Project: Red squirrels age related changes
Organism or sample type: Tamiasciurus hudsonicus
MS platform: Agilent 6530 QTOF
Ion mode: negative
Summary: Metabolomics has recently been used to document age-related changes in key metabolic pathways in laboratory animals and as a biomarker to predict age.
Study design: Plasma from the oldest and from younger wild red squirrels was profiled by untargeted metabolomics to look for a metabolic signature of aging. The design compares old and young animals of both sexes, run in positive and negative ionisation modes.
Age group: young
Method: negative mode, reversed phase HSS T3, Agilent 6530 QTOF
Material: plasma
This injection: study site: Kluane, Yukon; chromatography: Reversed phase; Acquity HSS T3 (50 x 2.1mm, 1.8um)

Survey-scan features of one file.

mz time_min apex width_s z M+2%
180.973 6.12 1.7e3 22 - -
207.051 6.12 1.4e3 30 - -
242.943 6.19 1.1e3 9 - -
164.927 6.23 1.5e3 20 - -
164.930 6.27 1.5e3 4 - -
199.057 6.32 1.3e3 5 - -
164.927 6.34 1.5e3 9 - -
231.077 6.44 5.7e3 5 1 -
202.026 6.46 1.1e3 14 - -
429.118 6.49 1.1e3 6 - -
397.105 6.51 1.8e3 5 - -
248.961 6.53 1.1e3 55 - -
189.030 6.55 1.2e3 4 - -
199.057 6.56 2.0e3 5 - -
317.076 6.61 1.2e3 5 - -
233.043 6.68 1.6e3 3 - -
264.086 6.68 1.3e3 5 - -
381.112 6.74 1.7e3 4 1 -
413.123 6.74 1.4e3 4 - -
283.133 6.75 1.5e3 5 1 -
241.076 6.76 3.0e3 11 1 -
241.113 6.82 1.7e3 3 - -
283.082 6.83 1.8e3 6 - -
131.071 6.86 1.5e3 6 - -
273.090 6.88 1.1e3 5 - -
192.067 6.88 1.9e3 4 - -
179.055 6.92 1.6e3 32 - -
233.014 6.94 1.1e3 9 - -
172.097 6.98 4.8e3 5 1 -
163.040 7.04 3.3e3 5 1 -
174.956 7.18 6.3e3 294 - -
179.055 7.18 1.2e3 14 - -
197.023 7.19 1.1e3 26 - -
199.008 7.21 4.1e3 18 - -
143.071 7.22 1.3e3 10 - -
207.046 7.23 1.4e3 9 - -
233.041 7.24 1.5e3 5 - -
242.944 7.24 1.4e3 60 - -
211.062 7.24 1.2e3 5 - -
240.085 7.34 1.8e3 5 - -
